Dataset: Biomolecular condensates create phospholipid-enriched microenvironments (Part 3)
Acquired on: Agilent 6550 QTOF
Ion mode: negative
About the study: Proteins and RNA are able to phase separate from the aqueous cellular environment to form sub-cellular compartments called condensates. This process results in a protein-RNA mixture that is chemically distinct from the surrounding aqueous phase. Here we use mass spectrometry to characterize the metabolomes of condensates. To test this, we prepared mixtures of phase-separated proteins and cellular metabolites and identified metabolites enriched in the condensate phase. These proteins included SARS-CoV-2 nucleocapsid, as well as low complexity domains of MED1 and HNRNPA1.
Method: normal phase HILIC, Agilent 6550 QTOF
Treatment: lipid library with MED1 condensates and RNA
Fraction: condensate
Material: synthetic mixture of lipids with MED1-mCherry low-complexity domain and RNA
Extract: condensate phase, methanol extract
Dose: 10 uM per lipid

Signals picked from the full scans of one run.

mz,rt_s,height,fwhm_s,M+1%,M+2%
495.236,164,1.7e4,10,-,-
303.038,164,1.6e4,11,-,-
359.090,164,1.6e4,9,-,-
186.023,164,1.6e4,4,-,-
434.012,164,1.5e4,9,-,-
329.152,164,1.5e4,5,-,-
393.172,164,1.5e4,11,-,-
455.020,164,1.4e4,11,-,-
170.009,164,1.4e4,11,-,-
177.040,164,1.4e4,15,-,-
387.069,165,5.2e4,4,-,-
270.987,165,4.7e4,8,-,-
335.098,165,4.5e4,9,-,-
302.993,165,4.1e4,11,-,-
739.225,165,4.0e4,5,-,-
117.997,165,3.6e4,11,-,-
244.983,165,3.2e4,9,-,-
258.010,165,2.3e4,17,-,-
347.097,165,2.3e4,11,-,-
199.049,165,2.2e4,11,-,-
135.013,165,2.1e4,11,-,-
186.993,165,2.1e4,9,-,-
144.031,165,2.0e4,10,-,-
379.029,165,1.9e4,12,-,-
227.966,165,1.7e4,9,-,-
444.093,166,5.1e4,4,-,-
252.998,166,4.5e4,8,-,-
1069.463,166,4.5e4,4,51,-
1039.606,166,3.9e4,16,50,-
153.869,166,3.1e4,9,-,-
1037.593,166,3.0e4,9,60,-
171.043,166,2.9e4,24,-,-
202.998,166,2.5e4,5,-,-
1011.577,166,2.5e4,7,-,-
132.900,166,1.4e4,15,-,-
367.008,166,1.4e4,5,-,-
579.056,167,4.0e4,6,-,-
242.071,167,3.2e4,7,-,-
213.040,167,2.8e4,7,-,-
103.004,168,4.7e4,12,-,-
325.174,168,3.8e4,64,-,-
342.929,168,3.5e4,5,-,-
775.241,168,2.8e4,14,-,-
151.061,168,2.4e4,11,-,-
223.028,169,3.2e4,7,-,-
119.035,169,2.8e4,22,-,-
44.997,169,2.1e4,15,-,-
223.025,170,3.0e4,9,-,-
811.239,170,2.1e4,6,-,-
210.993,170,2.0e4,12,-,-
343.007,170,1.7e4,5,-,-
293.176,171,4.0e4,64,-,-
272.023,172,5.6e4,13,-,-
190.016,172,5.5e4,69,-,-
190.966,172,3.2e4,19,-,-
132.954,172,2.7e4,15,-,-
356.035,172,2.4e4,12,-,-
298.033,173,2.1e4,15,-,-
417.073,174,5.0e4,12,-,-
234.998,174,3.6e4,38,-,-
135.971,175,2.0e4,8,-,-
424.063,176,3.8e4,15,-,-
424.023,176,2.0e4,11,-,-
224.024,177,5.1e4,25,-,-
267.014,177,2.4e4,27,-,-
180.988,177,2.0e4,15,-,-
137.036,178,5.4e4,17,-,-
213.009,178,5.2e4,26,-,-
154.019,178,2.6e4,12,-,-
158.939,178,2.5e4,23,-,-
414.081,178,1.8e4,5,-,-
80.965,179,2.7e4,13,-,-
376.991,179,2.4e4,18,-,-
152.039,179,2.3e4,16,-,-
175.061,179,2.0e4,16,-,-
446.108,182,4.0e4,18,-,-
373.013,182,2.0e4,17,-,-
209.013,183,4.0e4,27,-,-
311.168,183,2.5e4,31,-,-
215.092,183,2.0e4,16,-,-
182.996,184,3.6e4,14,-,-
347.003,184,2.9e4,23,-,-
639.086,184,2.8e4,27,-,-
239.026,184,2.5e4,14,-,-
75.009,185,2.2e4,6,-,-
267.054,186,4.7e4,23,-,-
252.016,188,2.6e4,40,-,-
192.990,189,2.1e4,10,-,-
249.978,191,3.4e4,172,-,-
100.004,193,2.7e4,41,-,-
155.002,195,4.2e4,49,-,-
340.004,195,2.5e4,52,-,-
280.086,198,4.2e4,9,-,-
72.993,198,3.2e4,102,-,-
620.135,198,2.8e4,10,-,-
714.507,198,2.7e4,37,-,-
478.113,199,3.8e4,11,-,-
1006.597,199,3.0e4,32,-,-
386.979,199,2.5e4,8,-,-
186.023,200,3.6e4,10,-,-
